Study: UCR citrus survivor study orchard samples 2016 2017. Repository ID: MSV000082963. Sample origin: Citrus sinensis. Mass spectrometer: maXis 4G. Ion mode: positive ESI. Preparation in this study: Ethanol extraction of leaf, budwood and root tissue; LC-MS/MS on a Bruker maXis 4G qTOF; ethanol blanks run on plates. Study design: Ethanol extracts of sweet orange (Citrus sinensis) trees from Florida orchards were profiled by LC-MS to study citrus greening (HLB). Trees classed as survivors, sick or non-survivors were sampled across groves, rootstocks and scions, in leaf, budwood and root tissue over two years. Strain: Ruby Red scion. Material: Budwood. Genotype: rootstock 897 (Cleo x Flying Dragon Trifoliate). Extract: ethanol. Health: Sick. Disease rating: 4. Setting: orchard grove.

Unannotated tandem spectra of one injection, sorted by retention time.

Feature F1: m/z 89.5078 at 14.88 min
{"mz": 87.005, "int": 999}, {"mz": 78.000, "int": 62}, {"mz": 86.008, "int": 33}, {"mz": 88.004, "int": 18}

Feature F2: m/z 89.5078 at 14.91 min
{"mz": 87.005, "int": 999}, {"mz": 86.008, "int": 73}, {"mz": 78.000, "int": 41}

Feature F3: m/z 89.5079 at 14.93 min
{"mz": 87.005, "int": 999}, {"mz": 78.000, "int": 58}, {"mz": 86.007, "int": 55}

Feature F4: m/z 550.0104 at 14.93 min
{"mz": 526.993, "int": 999}, {"mz": 527.494, "int": 323}, {"mz": 538.503, "int": 173}, {"mz": 115.959, "int": 138}, {"mz": 133.971, "int": 121}, {"mz": 527.991, "int": 96}, {"mz": 525.997, "int": 59}, {"mz": 74.934, "int": 43}, {"mz": 321.939, "int": 42}, {"mz": 336.800, "int": 35}, {"mz": 470.990, "int": 34}, {"mz": 518.493, "int": 31}, {"mz": 151.983, "int": 30}, {"mz": 539.499, "int": 30}, {"mz": 529.997, "int": 28}, {"mz": 475.412, "int": 27}, {"mz": 247.933, "int": 27}, {"mz": 116.966, "int": 25}, {"mz": 113.967, "int": 25}, {"mz": 232.052, "int": 25}, {"mz": 539.003, "int": 25}, {"mz": 545.512, "int": 25}

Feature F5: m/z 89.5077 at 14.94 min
{"mz": 87.005, "int": 999}, {"mz": 77.999, "int": 72}, {"mz": 86.008, "int": 66}, {"mz": 88.006, "int": 17}

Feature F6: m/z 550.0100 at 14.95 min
{"mz": 526.995, "int": 999}, {"mz": 115.960, "int": 253}, {"mz": 133.971, "int": 247}, {"mz": 527.494, "int": 231}, {"mz": 538.499, "int": 125}, {"mz": 151.981, "int": 84}, {"mz": 525.996, "int": 74}, {"mz": 539.008, "int": 69}, {"mz": 537.008, "int": 66}, {"mz": 184.953, "int": 61}, {"mz": 131.975, "int": 59}, {"mz": 113.965, "int": 59}, {"mz": 247.933, "int": 44}, {"mz": 526.687, "int": 41}, {"mz": 246.922, "int": 38}, {"mz": 321.937, "int": 37}, {"mz": 95.010, "int": 37}, {"mz": 526.510, "int": 37}, {"mz": 527.981, "int": 36}, {"mz": 341.936, "int": 33}, {"mz": 528.504, "int": 31}, {"mz": 537.498, "int": 29}

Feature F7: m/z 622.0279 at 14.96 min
{"mz": 622.025, "int": 999}, {"mz": 265.947, "int": 125}, {"mz": 285.953, "int": 105}, {"mz": 331.955, "int": 95}, {"mz": 232.920, "int": 79}, {"mz": 289.944, "int": 70}, {"mz": 290.926, "int": 69}, {"mz": 245.937, "int": 67}, {"mz": 246.925, "int": 65}, {"mz": 274.939, "int": 45}, {"mz": 243.940, "int": 44}, {"mz": 311.949, "int": 44}, {"mz": 266.920, "int": 43}, {"mz": 204.977, "int": 41}, {"mz": 539.994, "int": 39}, {"mz": 268.931, "int": 37}, {"mz": 393.969, "int": 35}, {"mz": 411.977, "int": 35}, {"mz": 475.989, "int": 35}, {"mz": 125.989, "int": 34}, {"mz": 330.027, "int": 34}, {"mz": 413.972, "int": 34}

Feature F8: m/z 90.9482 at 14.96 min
{"mz": 87.006, "int": 999}, {"mz": 90.948, "int": 508}, {"mz": 88.025, "int": 147}, {"mz": 78.002, "int": 118}, {"mz": 85.011, "int": 118}

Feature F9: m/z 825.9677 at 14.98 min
{"mz": 825.970, "int": 999}, {"mz": 693.947, "int": 335}, {"mz": 263.903, "int": 260}, {"mz": 469.921, "int": 242}, {"mz": 469.889, "int": 237}, {"mz": 582.989, "int": 167}, {"mz": 812.769, "int": 144}, {"mz": 581.930, "int": 139}, {"mz": 489.940, "int": 135}, {"mz": 439.923, "int": 125}, {"mz": 287.806, "int": 121}, {"mz": 339.891, "int": 121}, {"mz": 354.918, "int": 121}, {"mz": 773.359, "int": 121}, {"mz": 729.041, "int": 116}, {"mz": 737.484, "int": 112}, {"mz": 822.009, "int": 112}, {"mz": 169.957, "int": 107}, {"mz": 472.905, "int": 107}, {"mz": 579.930, "int": 107}, {"mz": 174.902, "int": 102}, {"mz": 247.940, "int": 102}

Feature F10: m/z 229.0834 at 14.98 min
{"mz": 229.087, "int": 999}, {"mz": 181.952, "int": 881}, {"mz": 163.942, "int": 728}, {"mz": 186.957, "int": 488}, {"mz": 204.963, "int": 217}, {"mz": 159.969, "int": 198}, {"mz": 114.974, "int": 174}, {"mz": 145.935, "int": 143}, {"mz": 135.944, "int": 120}, {"mz": 146.962, "int": 111}, {"mz": 89.938, "int": 97}, {"mz": 128.953, "int": 90}, {"mz": 90.948, "int": 80}, {"mz": 145.067, "int": 78}, {"mz": 184.966, "int": 78}, {"mz": 168.057, "int": 71}, {"mz": 182.993, "int": 67}, {"mz": 141.966, "int": 65}, {"mz": 164.938, "int": 63}, {"mz": 118.947, "int": 61}, {"mz": 176.973, "int": 61}, {"mz": 77.041, "int": 59}

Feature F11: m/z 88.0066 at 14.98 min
{"mz": 88.005, "int": 999}, {"mz": 81.942, "int": 550}

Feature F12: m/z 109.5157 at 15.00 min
{"mz": 87.005, "int": 999}, {"mz": 96.009, "int": 438}, {"mz": 99.949, "int": 186}, {"mz": 86.007, "int": 116}, {"mz": 90.948, "int": 88}, {"mz": 99.014, "int": 74}, {"mz": 105.014, "int": 67}, {"mz": 77.999, "int": 50}, {"mz": 100.945, "int": 46}, {"mz": 97.009, "int": 45}, {"mz": 95.012, "int": 43}, {"mz": 106.015, "int": 42}, {"mz": 88.004, "int": 27}

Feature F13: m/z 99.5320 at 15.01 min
{"mz": 87.005, "int": 999}, {"mz": 96.010, "int": 588}, {"mz": 90.948, "int": 76}, {"mz": 86.008, "int": 65}, {"mz": 77.999, "int": 37}, {"mz": 98.009, "int": 31}, {"mz": 97.012, "int": 27}, {"mz": 88.006, "int": 26}, {"mz": 95.015, "int": 14}, {"mz": 88.024, "int": 11}, {"mz": 81.020, "int": 11}
